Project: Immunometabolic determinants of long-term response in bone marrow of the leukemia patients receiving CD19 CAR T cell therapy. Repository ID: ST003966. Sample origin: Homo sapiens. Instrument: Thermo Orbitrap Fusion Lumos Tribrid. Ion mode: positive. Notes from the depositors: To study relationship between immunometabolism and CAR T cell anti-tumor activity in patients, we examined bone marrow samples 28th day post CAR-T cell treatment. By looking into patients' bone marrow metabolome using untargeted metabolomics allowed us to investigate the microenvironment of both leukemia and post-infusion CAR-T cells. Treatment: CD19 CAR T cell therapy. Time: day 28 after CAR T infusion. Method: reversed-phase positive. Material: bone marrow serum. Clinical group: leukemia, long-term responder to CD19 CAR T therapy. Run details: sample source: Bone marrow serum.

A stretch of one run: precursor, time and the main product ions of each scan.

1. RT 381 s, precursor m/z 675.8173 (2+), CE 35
#Peak m/z | Relative
102.054 | 343
120.080 | 576
145.060 | 428
175.118 | 395
187.071 | 357
445.251 | 698
574.293 | 487
575.295 | 319
645.330 | 999
646.333 | 926
677.320 | 779
758.414 | 452
759.417 | 701
906.484 | 392

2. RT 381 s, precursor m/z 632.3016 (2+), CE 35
#Peak m/z | Relative
120.081 | 255
141.066 | 119
159.076 | 166
175.119 | 103
187.071 | 181
445.251 | 284
574.293 | 239
619.272 | 101
623.296 | 106
632.301 | 999
645.330 | 620
646.333 | 150
758.414 | 308
905.481 | 120

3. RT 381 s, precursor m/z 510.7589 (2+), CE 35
#Peak m/z | Relative
86.096 | 398
120.081 | 232
235.108 | 999
236.111 | 355
263.102 | 447
264.106 | 212
376.186 | 171
445.251 | 264
446.254 | 220
574.294 | 236
575.296 | 279
645.331 | 317
646.333 | 529
759.417 | 204

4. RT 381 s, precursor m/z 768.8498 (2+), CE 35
#Peak m/z | Relative
120.081 | 57
141.066 | 40
175.119 | 52
187.071 | 77
445.251 | 137
574.294 | 97
645.331 | 211
675.817 | 63
758.414 | 123
759.844 | 85
768.849 | 999
905.482 | 114
1077.530 | 123
1078.532 | 40

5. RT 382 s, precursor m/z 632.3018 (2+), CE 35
#Peak m/z | Relative
120.080 | 542
159.076 | 418
175.119 | 257
178.291 | 676
187.071 | 286
445.251 | 396
574.292 | 320
575.294 | 262
633.804 | 372
645.330 | 646
646.332 | 999
758.412 | 295
759.416 | 378
906.484 | 256

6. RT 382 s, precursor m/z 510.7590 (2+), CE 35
#Peak m/z | Relative
86.096 | 211
120.080 | 92
155.799 | 65
178.289 | 999
235.107 | 246
236.111 | 173
263.102 | 168
264.105 | 131
383.280 | 70
445.251 | 77
575.299 | 99
576.303 | 86
646.333 | 103
647.332 | 143

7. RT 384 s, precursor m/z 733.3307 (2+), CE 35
#Peak m/z | Relative
120.081 | 156
175.119 | 135
185.056 | 193
187.071 | 165
242.077 | 176
445.252 | 329
574.294 | 248
645.331 | 538
646.334 | 125
724.326 | 118
733.331 | 999
758.414 | 321
905.482 | 231
1077.530 | 217

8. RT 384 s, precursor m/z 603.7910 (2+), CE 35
#Peak m/z | Relative
120.080 | 671
175.119 | 180
178.290 | 125
235.107 | 133
284.087 | 186
302.098 | 132
403.160 | 173
431.155 | 212
445.251 | 498
574.293 | 356
603.790 | 696
645.330 | 999
646.332 | 273
758.414 | 338

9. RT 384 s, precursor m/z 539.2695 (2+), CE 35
#Peak m/z | Relative
86.096 | 168
120.080 | 999
173.055 | 171
175.119 | 152
235.107 | 164
292.129 | 365
320.123 | 189
405.212 | 188
445.251 | 436
539.268 | 939
574.293 | 432
645.329 | 726
646.332 | 187
758.413 | 329

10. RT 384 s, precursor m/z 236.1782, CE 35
#Peak m/z | Relative
58.065 | 45
86.096 | 999
87.099 | 553

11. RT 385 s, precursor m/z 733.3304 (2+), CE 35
#Peak m/z | Relative
185.055 | 403
187.071 | 374
242.077 | 380
445.251 | 693
574.293 | 494
632.802 | 382
645.330 | 999
646.333 | 845
724.826 | 370
734.834 | 462
758.414 | 494
759.417 | 604
906.484 | 524
1078.532 | 634

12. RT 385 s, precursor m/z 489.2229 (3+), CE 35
#Peak m/z | Relative
102.054 | 185
120.080 | 316
175.071 | 191
175.118 | 167
201.086 | 144
388.230 | 220
445.251 | 999
446.254 | 172
574.293 | 596
575.296 | 148
645.331 | 654
646.333 | 201
708.246 | 301
821.331 | 194

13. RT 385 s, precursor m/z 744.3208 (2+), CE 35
#Peak m/z | Relative
120.080 | 15
175.118 | 41
396.148 | 14
445.250 | 17
468.132 | 12
511.174 | 14
583.158 | 29
686.806 | 100
687.309 | 45
735.314 | 20
735.810 | 23
744.320 | 999
867.424 | 12
905.480 | 21

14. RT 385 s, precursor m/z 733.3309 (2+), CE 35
#Peak m/z | Relative
178.281 | 382
178.292 | 902
185.055 | 323
445.251 | 372
446.254 | 411
645.330 | 428
646.332 | 549
647.334 | 370
725.327 | 418
734.833 | 999
758.415 | 318
760.417 | 299
907.486 | 314
1079.533 | 369

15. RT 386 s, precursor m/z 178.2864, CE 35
#Peak m/z | Relative
43.018 | 290
45.033 | 621
55.934 | 972
56.965 | 390
63.942 | 792
68.942 | 419
68.952 | 282
73.028 | 606
80.945 | 442
84.959 | 416
86.913 | 345
91.054 | 999
121.088 | 352
170.180 | 310

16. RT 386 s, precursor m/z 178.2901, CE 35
#Peak m/z | Relative
41.002 | 256
42.034 | 280
45.033 | 320
48.012 | 288
55.934 | 999
56.965 | 353
63.942 | 833
68.942 | 334
73.028 | 608
84.959 | 470
90.935 | 277
91.054 | 844
114.971 | 535
116.966 | 289

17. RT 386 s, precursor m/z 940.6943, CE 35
#Peak m/z | Relative
203.081 | 931
298.250 | 973
572.967 | 833
773.587 | 999
850.715 | 895

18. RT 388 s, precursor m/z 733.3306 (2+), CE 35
#Peak m/z | Relative
120.080 | 119
175.118 | 95
185.055 | 133
187.071 | 103
242.077 | 119
445.251 | 204
574.293 | 191
645.330 | 387
646.333 | 79
724.326 | 77
733.330 | 999
758.414 | 236
905.482 | 162
1077.530 | 147

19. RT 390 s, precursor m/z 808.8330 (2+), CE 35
#Peak m/z | Relative
120.081 | 36
175.119 | 52
256.092 | 69
313.114 | 33
445.251 | 128
574.293 | 90
645.330 | 180
758.414 | 110
759.843 | 163
760.345 | 45
799.827 | 35
808.831 | 999
905.481 | 107
1077.529 | 123

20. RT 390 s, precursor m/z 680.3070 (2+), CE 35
#Peak m/z | Relative
120.080 | 374
199.071 | 138
204.133 | 151
217.081 | 613
245.076 | 999
305.181 | 133
316.113 | 624
387.150 | 412
392.213 | 162
680.306 | 214
826.393 | 438
827.395 | 213
973.457 | 235
974.463 | 137

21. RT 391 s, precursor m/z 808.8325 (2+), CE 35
#Peak m/z | Relative
175.119 | 321
256.093 | 362
445.252 | 607
574.294 | 395
645.331 | 742
646.334 | 565
758.415 | 342
759.417 | 406
760.345 | 999
760.846 | 450
810.336 | 338
905.482 | 270
906.485 | 490
1078.533 | 605

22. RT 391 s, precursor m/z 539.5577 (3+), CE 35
#Peak m/z | Relative
120.080 | 373
175.118 | 190
388.229 | 209
445.251 | 999
446.253 | 176
486.670 | 183
574.293 | 719
645.330 | 763
646.332 | 245
761.272 | 485
762.275 | 176
859.249 | 255
874.356 | 179
972.333 | 172

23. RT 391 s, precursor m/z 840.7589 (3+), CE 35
#Peak m/z | Relative
157.133 | 697
313.187 | 790
779.385 | 663
779.720 | 972
840.759 | 999
858.926 | 583
859.427 | 543
915.948 | 479
997.479 | 769
997.981 | 898
1048.003 | 829
1048.504 | 935
1104.544 | 634
1105.045 | 796

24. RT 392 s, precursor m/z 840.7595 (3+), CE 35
#Peak m/z | Relative
157.133 | 637
313.187 | 783
779.719 | 967
780.053 | 633
835.089 | 436
835.421 | 435
859.426 | 576
916.448 | 530
997.980 | 934
998.480 | 586
1048.503 | 999
1049.004 | 604
1105.045 | 794
1105.545 | 582

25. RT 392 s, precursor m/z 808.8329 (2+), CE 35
#Peak m/z | Relative
149.602 | 256
149.612 | 403
149.622 | 306
256.092 | 177
445.250 | 198
446.253 | 168
645.329 | 205
646.333 | 226
760.422 | 178
760.844 | 436
761.346 | 231
810.335 | 999
810.431 | 214
1079.536 | 208

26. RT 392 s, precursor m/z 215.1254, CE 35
#Peak m/z | Relative
43.018 | 95
55.054 | 63
72.080 | 64
75.026 | 113
79.054 | 49
81.070 | 178
95.085 | 162
109.101 | 70
132.860 | 55
137.071 | 73
163.804 | 52
215.125 | 999

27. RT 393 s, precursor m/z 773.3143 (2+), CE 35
#Peak m/z | Relative
175.119 | 123
242.077 | 184
371.119 | 122
445.251 | 302
543.167 | 117
574.293 | 230
645.330 | 519
724.325 | 958
724.827 | 386
758.414 | 305
773.313 | 999
803.319 | 127
905.482 | 257
1077.529 | 212

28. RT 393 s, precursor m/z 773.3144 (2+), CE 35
#Peak m/z | Relative
175.118 | 124
242.077 | 159
445.251 | 213
446.253 | 111
574.293 | 148
575.296 | 102
645.330 | 330
646.333 | 282
724.826 | 999
725.328 | 453
758.413 | 168
759.416 | 171
906.485 | 172
1078.532 | 189

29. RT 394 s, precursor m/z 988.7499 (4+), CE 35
#Peak m/z | Relative
272.171 | 26
527.329 | 27
768.471 | 27
843.732 | 34
881.740 | 110
882.075 | 152
882.410 | 113
882.744 | 54
897.512 | 30
919.770 | 39
920.103 | 31
988.748 | 999
1194.680 | 83
1195.683 | 55

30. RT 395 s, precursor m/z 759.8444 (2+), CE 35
#Peak m/z | Relative
175.119 | 227
187.071 | 386
238.082 | 479
295.104 | 453
442.157 | 313
445.251 | 590
574.294 | 457
596.194 | 199
614.205 | 289
645.331 | 999
750.839 | 222
874.356 | 248
905.482 | 432
1077.530 | 430

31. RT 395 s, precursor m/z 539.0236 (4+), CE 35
#Peak m/z | Relative
136.075 | 999
173.128 | 620
178.289 | 543
232.140 | 654
347.167 | 896
460.250 | 663
722.367 | 332
756.880 | 246
757.381 | 214
765.884 | 400
766.386 | 384
766.886 | 230
847.415 | 222
847.916 | 316

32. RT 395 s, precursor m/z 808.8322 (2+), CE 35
#Peak m/z | Relative
120.080 | 39
175.118 | 58
256.092 | 57
313.114 | 32
445.251 | 155
574.294 | 84
645.330 | 185
758.415 | 101
759.844 | 150
760.345 | 68
799.825 | 45
808.832 | 999
905.482 | 109
1077.530 | 122

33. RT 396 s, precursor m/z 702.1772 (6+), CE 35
#Peak m/z | Relative
120.081 | 305
129.102 | 196
221.128 | 999
232.140 | 449
249.123 | 254
702.177 | 703
792.787 | 251
792.988 | 615
793.188 | 732
793.388 | 503
793.589 | 528
793.789 | 217
908.704 | 201
908.954 | 209

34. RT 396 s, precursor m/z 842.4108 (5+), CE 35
#Peak m/z | Relative
120.081 | 235
129.102 | 166
221.128 | 971
232.140 | 412
249.123 | 217
842.412 | 964
955.222 | 202
990.733 | 298
990.984 | 739
991.235 | 999
991.485 | 614
991.735 | 223
1077.040 | 184
1077.540 | 178

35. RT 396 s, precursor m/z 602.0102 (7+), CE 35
#Peak m/z | Relative
120.080 | 275
136.075 | 903
149.609 | 227
221.128 | 999
232.140 | 566
249.122 | 246
347.166 | 860
460.250 | 450
602.009 | 320
660.990 | 360
661.157 | 312
661.491 | 242
718.350 | 287
750.962 | 269

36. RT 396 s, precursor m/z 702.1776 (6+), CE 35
#Peak m/z | Relative
120.081 | 268
221.128 | 995
232.140 | 477
249.123 | 281
699.510 | 270
702.177 | 999
792.787 | 257
792.988 | 607
793.189 | 968
793.389 | 612
793.590 | 307
908.453 | 255
908.704 | 304
955.219 | 215

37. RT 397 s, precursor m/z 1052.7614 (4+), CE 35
#Peak m/z | Relative
120.080 | 145
178.289 | 95
221.128 | 479
232.140 | 277
249.123 | 120
855.446 | 96
991.483 | 105
1052.761 | 999
1272.960 | 135
1273.291 | 115
1320.637 | 103
1320.974 | 286
1321.309 | 228
1321.643 | 274

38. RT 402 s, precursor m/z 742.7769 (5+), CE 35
#Peak m/z | Relative
120.065 | 308
216.097 | 255
870.181 | 349
870.432 | 999
870.682 | 944
870.932 | 575
871.183 | 474
871.433 | 218
898.452 | 312
898.702 | 803
898.952 | 765
899.203 | 511
899.453 | 607
899.704 | 184

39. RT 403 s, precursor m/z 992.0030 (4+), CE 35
#Peak m/z | Relative
272.170 | 28
751.377 | 31
843.733 | 40
881.741 | 119
882.075 | 170
882.409 | 113
882.743 | 39
911.529 | 32
919.436 | 31
919.771 | 30
920.104 | 28
992.003 | 999
1208.697 | 91
1209.700 | 59

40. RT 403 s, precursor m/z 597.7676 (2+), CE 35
#Peak m/z | Relative
118.086 | 285
120.080 | 271
129.102 | 279
149.595 | 397
149.604 | 735
149.615 | 999
149.625 | 637
149.634 | 382
149.643 | 220
175.107 | 384
178.291 | 238
289.149 | 174
303.704 | 179
489.231 | 341

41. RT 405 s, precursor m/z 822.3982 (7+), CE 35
#Peak m/z | Relative
120.080 | 722
136.075 | 699
232.140 | 974
820.112 | 999
820.256 | 726
820.400 | 691
820.541 | 608
822.399 | 928
945.668 | 755
945.868 | 778
946.068 | 801
995.091 | 639
995.289 | 773
995.491 | 855

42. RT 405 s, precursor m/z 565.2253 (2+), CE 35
#Peak m/z | Relative
89.059 | 107
120.080 | 999
133.086 | 70
149.586 | 70
149.594 | 122
149.604 | 241
149.614 | 325
149.624 | 244
149.634 | 119
177.087 | 515
324.155 | 94
520.699 | 78
548.336 | 100
806.293 | 83

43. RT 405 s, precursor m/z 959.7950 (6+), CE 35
#Peak m/z | Relative
136.075 | 63
145.097 | 91
173.092 | 68
232.140 | 131
956.625 | 133
956.959 | 127
957.125 | 74
959.794 | 999
995.285 | 60
995.686 | 76
1017.494 | 51
1243.605 | 70
1243.854 | 76
1244.104 | 83

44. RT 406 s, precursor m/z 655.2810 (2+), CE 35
#Peak m/z | Relative
118.086 | 634
120.080 | 398
129.102 | 332
175.107 | 849
178.289 | 999
242.077 | 213
271.140 | 210
289.150 | 725
418.193 | 541
489.229 | 679
561.179 | 223
602.313 | 293
803.315 | 244
821.329 | 320

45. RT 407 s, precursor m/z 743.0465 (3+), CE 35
#Peak m/z | Relative
150.058 | 213
216.097 | 511
226.118 | 394
358.142 | 273
375.169 | 708
684.403 | 445
685.406 | 170
926.983 | 782
927.485 | 999
927.985 | 590
1039.537 | 266
1040.040 | 305
1040.541 | 233
1169.563 | 210

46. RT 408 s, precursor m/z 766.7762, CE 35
#Peak m/z | Relative
755.465 | 56
755.540 | 37
756.618 | 32
756.769 | 35
756.849 | 67
756.926 | 35
761.088 | 32
763.160 | 40
763.314 | 34
763.538 | 33
765.158 | 49
766.776 | 999

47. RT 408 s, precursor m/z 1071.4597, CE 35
#Peak m/z | Relative
119.050 | 27
119.064 | 20
119.078 | 24
178.289 | 45
260.106 | 37
909.837 | 22
1064.586 | 26
1065.832 | 30
1069.083 | 36
1069.207 | 30
1069.453 | 36
1069.581 | 23
1069.829 | 29
1071.458 | 999

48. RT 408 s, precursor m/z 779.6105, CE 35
#Peak m/z | Relative
260.106 | 40
682.632 | 40
725.927 | 35
726.397 | 55
726.505 | 48
726.616 | 68
726.730 | 108
726.840 | 47
726.949 | 59
727.064 | 33
777.879 | 54
777.971 | 52
778.063 | 55
779.608 | 999

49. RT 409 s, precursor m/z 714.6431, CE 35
#Peak m/z | Relative
129.102 | 38
178.286 | 124
260.106 | 52
602.345 | 60
602.679 | 44
654.056 | 104
682.628 | 43
709.889 | 43
710.052 | 55
711.143 | 41
713.056 | 89
713.141 | 67
714.642 | 999

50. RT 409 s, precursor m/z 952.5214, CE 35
#Peak m/z | Relative
178.285 | 65
260.106 | 35
913.696 | 26
944.291 | 29
946.288 | 26
947.515 | 37
947.625 | 26
947.739 | 30
947.842 | 27
950.629 | 57
950.739 | 72
950.853 | 28
950.957 | 61
952.520 | 999

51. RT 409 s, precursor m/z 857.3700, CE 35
#Peak m/z | Relative
260.106 | 28
817.066 | 30
817.194 | 62
817.318 | 61
817.443 | 64
817.569 | 44
850.067 | 26
852.865 | 41
852.965 | 24
855.565 | 46
855.664 | 31
855.764 | 51
855.867 | 35
857.368 | 999

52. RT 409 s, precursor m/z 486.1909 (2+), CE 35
#Peak m/z | Relative
87.055 | 39
88.039 | 32
102.055 | 25
120.081 | 999
121.084 | 58
131.049 | 27
166.086 | 482
167.089 | 50
177.102 | 30
178.288 | 25
230.077 | 56
313.155 | 29
659.227 | 35

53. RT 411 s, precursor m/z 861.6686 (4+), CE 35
#Peak m/z | Relative
136.075 | 34
178.285 | 38
244.165 | 45
758.393 | 34
760.398 | 77
811.362 | 60
811.863 | 41
841.177 | 504
841.428 | 714
841.678 | 999
841.929 | 469
842.179 | 137
870.991 | 70
871.493 | 44

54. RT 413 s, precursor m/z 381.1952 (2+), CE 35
#Peak m/z | Relative
70.065 | 633
72.081 | 292
86.096 | 176
87.055 | 107
120.080 | 914
155.081 | 204
166.086 | 342
201.123 | 999
229.118 | 530
269.124 | 332
270.108 | 155
328.186 | 175
371.171 | 145
434.203 | 136

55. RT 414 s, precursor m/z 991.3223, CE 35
#Peak m/z | Relative
110.071 | 41
120.080 | 95
149.612 | 29
201.105 | 31
422.196 | 28
457.714 | 52
531.249 | 29
662.297 | 31
763.371 | 28
857.007 | 30
985.462 | 45
985.711 | 49
988.898 | 30
991.324 | 999

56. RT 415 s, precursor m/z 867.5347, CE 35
#Peak m/z | Relative
120.080 | 358
149.607 | 102
149.618 | 119
663.810 | 99
749.354 | 133
749.607 | 102
807.047 | 135
856.804 | 226
857.003 | 274
857.205 | 224
857.404 | 140
865.280 | 115
865.405 | 97
867.531 | 999

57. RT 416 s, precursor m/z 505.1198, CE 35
#Peak m/z | Relative
85.028 | 32
127.035 | 32
141.014 | 92
167.067 | 22
171.007 | 45
189.018 | 180
210.072 | 25
240.058 | 645
244.060 | 999
312.061 | 143
420.092 | 92
488.459 | 21
494.265 | 20
505.119 | 56

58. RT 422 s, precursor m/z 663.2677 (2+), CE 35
#Peak m/z | Relative
106.050 | 61
120.080 | 999
121.084 | 55
240.134 | 48
253.118 | 233
382.172 | 47
497.198 | 63
611.241 | 42
740.283 | 109
741.284 | 35
869.324 | 38
909.320 | 32
926.345 | 85
1073.413 | 45

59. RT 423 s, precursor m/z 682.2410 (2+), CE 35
#Peak m/z | Relative
120.080 | 211
178.291 | 144
368.127 | 19
375.620 | 33
482.652 | 47
542.186 | 26
542.682 | 25
565.693 | 24
615.717 | 41
616.222 | 28
629.721 | 42
638.724 | 36
673.729 | 45
682.240 | 999

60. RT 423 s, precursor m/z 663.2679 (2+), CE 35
#Peak m/z | Relative
106.049 | 81
120.080 | 999
121.084 | 189
178.290 | 36
240.133 | 54
253.118 | 222
254.121 | 38
497.197 | 38
537.711 | 34
611.245 | 35
740.283 | 84
741.284 | 91
870.328 | 37
927.353 | 40

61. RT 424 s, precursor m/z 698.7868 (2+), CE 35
#Peak m/z | Relative
120.081 | 999
121.084 | 83
177.087 | 657
207.113 | 81
235.108 | 99
240.134 | 92
324.156 | 107
382.173 | 82
497.201 | 122
611.246 | 99
740.287 | 191
741.289 | 85
926.353 | 86
1073.421 | 83

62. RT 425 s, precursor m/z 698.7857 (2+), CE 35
#Peak m/z | Relative
120.080 | 999
121.084 | 178
177.087 | 691
178.090 | 95
235.108 | 123
240.134 | 101
324.156 | 129
382.173 | 84
497.200 | 111
611.248 | 112
740.286 | 129
741.289 | 151
927.355 | 80
1074.424 | 101

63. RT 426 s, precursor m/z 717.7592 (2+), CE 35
#Peak m/z | Relative
120.080 | 134
177.086 | 18
178.289 | 31
469.663 | 29
482.651 | 23
542.187 | 20
615.721 | 23
616.221 | 17
673.732 | 22
682.240 | 48
682.741 | 35
708.754 | 18
709.250 | 27
717.759 | 999

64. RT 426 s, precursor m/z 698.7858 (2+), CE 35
#Peak m/z | Relative
120.080 | 999
121.084 | 236
177.087 | 698
178.090 | 117
235.108 | 107
240.134 | 73
324.156 | 104
497.200 | 87
498.203 | 69
740.286 | 83
741.290 | 117
742.291 | 101
928.356 | 81
1075.428 | 99

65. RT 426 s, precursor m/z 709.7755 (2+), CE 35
#Peak m/z | Relative
120.081 | 999
177.087 | 443
235.108 | 86
324.155 | 92
519.181 | 82
665.252 | 91
700.770 | 100
701.267 | 114
709.771 | 623
734.271 | 82
948.328 | 145
1067.402 | 149
1095.396 | 177
1096.399 | 84

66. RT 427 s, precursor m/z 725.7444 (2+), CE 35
#Peak m/z | Relative
120.081 | 999
121.084 | 87
177.087 | 160
550.174 | 58
623.707 | 59
624.210 | 57
637.705 | 65
665.160 | 102
681.226 | 77
703.245 | 92
703.746 | 86
716.739 | 97
717.238 | 86
725.745 | 603

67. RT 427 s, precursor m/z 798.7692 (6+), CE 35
#Peak m/z | Relative
215.139 | 121
243.134 | 271
314.171 | 320
427.254 | 183
798.767 | 197
873.069 | 307
873.270 | 692
873.471 | 789
873.670 | 999
873.871 | 557
874.071 | 291
984.282 | 120
984.533 | 143
984.784 | 138

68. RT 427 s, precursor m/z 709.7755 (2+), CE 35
#Peak m/z | Relative
120.081 | 999
121.084 | 118
177.087 | 453
178.286 | 266
235.108 | 78
324.155 | 96
665.752 | 117
701.272 | 95
701.765 | 119
702.260 | 78
949.326 | 75
1068.402 | 90
1096.398 | 138
1243.467 | 66

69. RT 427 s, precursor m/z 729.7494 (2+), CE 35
#Peak m/z | Relative
120.080 | 999
658.706 | 116
667.213 | 293
667.714 | 190
676.219 | 403
676.719 | 172
693.728 | 234
694.226 | 197
702.733 | 440
703.232 | 309
711.737 | 241
712.238 | 228
720.738 | 136
729.745 | 330

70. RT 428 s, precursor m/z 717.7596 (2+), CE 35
#Peak m/z | Relative
120.080 | 710
121.084 | 91
177.087 | 169
470.163 | 75
483.151 | 124
556.690 | 78
616.223 | 98
616.724 | 70
630.216 | 92
673.737 | 102
674.234 | 75
682.742 | 201
709.750 | 118
719.261 | 999

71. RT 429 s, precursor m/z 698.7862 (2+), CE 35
#Peak m/z | Relative
120.080 | 999
121.084 | 71
159.076 | 72
177.087 | 754
207.113 | 76
235.108 | 115
240.134 | 124
324.156 | 150
497.200 | 90
611.242 | 58
740.287 | 82
741.274 | 144
927.337 | 80
1074.407 | 77

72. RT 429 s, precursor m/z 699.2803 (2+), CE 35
#Peak m/z | Relative
120.080 | 999
159.076 | 73
177.087 | 822
178.284 | 72
207.113 | 78
235.108 | 144
240.134 | 110
324.156 | 151
497.200 | 86
740.286 | 66
741.273 | 155
870.316 | 74
927.339 | 99
1074.409 | 95

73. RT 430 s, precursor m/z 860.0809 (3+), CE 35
#Peak m/z | Relative
110.071 | 141
340.125 | 53
854.413 | 57
860.081 | 999
969.476 | 46
969.978 | 48
1020.000 | 95
1020.502 | 114
1021.002 | 50
1076.543 | 62
1077.043 | 82
1120.058 | 125
1120.560 | 176
1121.061 | 83

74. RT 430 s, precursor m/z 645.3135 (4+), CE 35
#Peak m/z | Relative
485.235 | 234
561.273 | 157
618.807 | 191
675.349 | 425
675.850 | 271
739.870 | 965
740.371 | 824
740.873 | 331
805.390 | 999
805.891 | 960
806.393 | 546
856.377 | 377
857.379 | 160
969.461 | 244

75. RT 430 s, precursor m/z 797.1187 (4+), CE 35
#Peak m/z | Relative
110.071 | 156
133.060 | 664
136.075 | 406
793.115 | 148
964.117 | 366
964.451 | 486
964.785 | 323
1012.798 | 145
1013.132 | 152
1018.472 | 641
1018.805 | 999
1019.140 | 806
1019.474 | 218
1019.807 | 155

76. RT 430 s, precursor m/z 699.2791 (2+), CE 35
#Peak m/z | Relative
120.080 | 999
121.084 | 203
149.599 | 163
149.609 | 278
149.619 | 284
149.629 | 158
177.087 | 781
178.090 | 118
207.112 | 84
235.107 | 160
240.134 | 147
324.154 | 139
741.270 | 131
742.273 | 122

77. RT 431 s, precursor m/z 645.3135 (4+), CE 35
#Peak m/z | Relative
149.600 | 316
149.609 | 511
149.620 | 510
149.629 | 290
675.848 | 273
739.869 | 594
740.370 | 938
740.871 | 355
805.389 | 574
805.891 | 999
806.393 | 505
806.891 | 329
856.377 | 377
862.432 | 270

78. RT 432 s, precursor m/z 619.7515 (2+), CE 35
#Peak m/z | Relative
120.081 | 999
121.084 | 58
166.086 | 559
167.089 | 39
177.102 | 61
240.134 | 68
313.155 | 57
337.151 | 36
382.172 | 42
497.199 | 61
611.241 | 50
740.284 | 123
909.321 | 38
926.348 | 63

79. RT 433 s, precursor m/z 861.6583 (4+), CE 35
#Peak m/z | Relative
120.080 | 999
265.154 | 395
457.714 | 146
879.414 | 127
884.745 | 122
885.413 | 139
961.111 | 130
961.444 | 193
999.137 | 154
1059.494 | 121
1060.491 | 299
1060.825 | 492
1061.159 | 680
1061.493 | 424

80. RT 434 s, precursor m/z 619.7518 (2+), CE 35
#Peak m/z | Relative
120.080 | 999
121.084 | 195
149.605 | 40
149.615 | 53
166.086 | 543
167.089 | 119
177.102 | 63
240.134 | 47
313.154 | 41
497.197 | 42
740.283 | 67
741.286 | 106
910.323 | 37
927.348 | 59

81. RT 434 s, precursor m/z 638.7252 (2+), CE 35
#Peak m/z | Relative
120.080 | 201
178.289 | 66
325.097 | 27
375.621 | 38
440.142 | 24
482.651 | 55
491.655 | 47
542.185 | 23
542.687 | 27
556.681 | 31
565.190 | 110
565.691 | 42
630.211 | 23
638.724 | 999

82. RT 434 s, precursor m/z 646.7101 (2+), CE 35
#Peak m/z | Relative
104.062 | 76
120.080 | 999
131.048 | 84
149.596 | 97
149.605 | 167
149.616 | 230
149.626 | 148
149.635 | 80
166.086 | 219
252.137 | 88
550.173 | 463
550.674 | 250
646.710 | 647
665.160 | 110

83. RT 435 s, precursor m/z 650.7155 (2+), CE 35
#Peak m/z | Relative
120.080 | 999
121.084 | 43
166.086 | 202
178.287 | 92
240.134 | 34
241.610 | 35
241.625 | 34
313.154 | 41
494.639 | 44
641.708 | 85
642.213 | 34
650.712 | 106
717.288 | 43
1092.873 | 33

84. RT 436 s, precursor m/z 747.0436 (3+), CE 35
#Peak m/z | Relative
173.128 | 999
201.123 | 375
741.038 | 474
741.373 | 565
741.707 | 459
805.390 | 671
805.891 | 634
806.392 | 363
919.455 | 350
969.475 | 357
969.978 | 426
1020.001 | 747
1020.501 | 911
1021.003 | 621

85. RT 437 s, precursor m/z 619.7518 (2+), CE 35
#Peak m/z | Relative
120.080 | 999
149.582 | 50
149.592 | 67
149.601 | 148
149.610 | 235
149.620 | 202
149.630 | 120
149.647 | 51
166.086 | 593
177.102 | 59
178.289 | 61
497.199 | 59
740.284 | 82
909.313 | 52

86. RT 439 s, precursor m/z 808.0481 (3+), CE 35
#Peak m/z | Relative
110.071 | 678
133.061 | 789
247.104 | 842
802.376 | 693
802.709 | 571
806.411 | 582
965.969 | 859
966.470 | 928
1009.485 | 577
1009.986 | 637
1088.519 | 699
1089.020 | 999
1146.039 | 878
1146.538 | 577

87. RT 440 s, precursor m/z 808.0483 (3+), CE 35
#Peak m/z | Relative
110.071 | 736
133.061 | 851
247.104 | 918
802.710 | 722
803.043 | 569
892.936 | 519
966.471 | 999
966.972 | 771
1009.987 | 715
1010.488 | 543
1089.021 | 933
1089.522 | 783
1146.042 | 736
1146.541 | 698

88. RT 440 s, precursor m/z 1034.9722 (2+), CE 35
#Peak m/z | Relative
110.071 | 295
120.080 | 224
126.054 | 315
129.102 | 209
138.054 | 999
144.065 | 169
168.065 | 193
173.128 | 145
178.291 | 180
186.075 | 176
204.086 | 481
274.091 | 395
366.138 | 201
772.399 | 172

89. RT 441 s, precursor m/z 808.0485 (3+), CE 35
#Peak m/z | Relative
110.071 | 636
133.060 | 501
149.599 | 578
149.609 | 999
149.619 | 831
149.629 | 544
247.103 | 401
803.043 | 481
966.968 | 370
967.473 | 441
1080.513 | 359
1089.519 | 585
1090.018 | 334
1146.538 | 475

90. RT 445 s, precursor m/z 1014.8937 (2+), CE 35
#Peak m/z | Relative
110.071 | 218
120.080 | 214
121.028 | 149
126.055 | 333
138.054 | 999
144.065 | 153
168.065 | 193
173.128 | 131
178.282 | 150
178.292 | 383
186.076 | 177
204.086 | 483
274.091 | 414
366.138 | 251

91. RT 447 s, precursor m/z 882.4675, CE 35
#Peak m/z | Relative
136.075 | 663
178.286 | 526
682.364 | 510
714.389 | 526
738.905 | 563
739.406 | 562
759.408 | 560
802.088 | 596
802.422 | 999
802.757 | 561
861.956 | 792
862.042 | 750
862.125 | 759
882.464 | 631
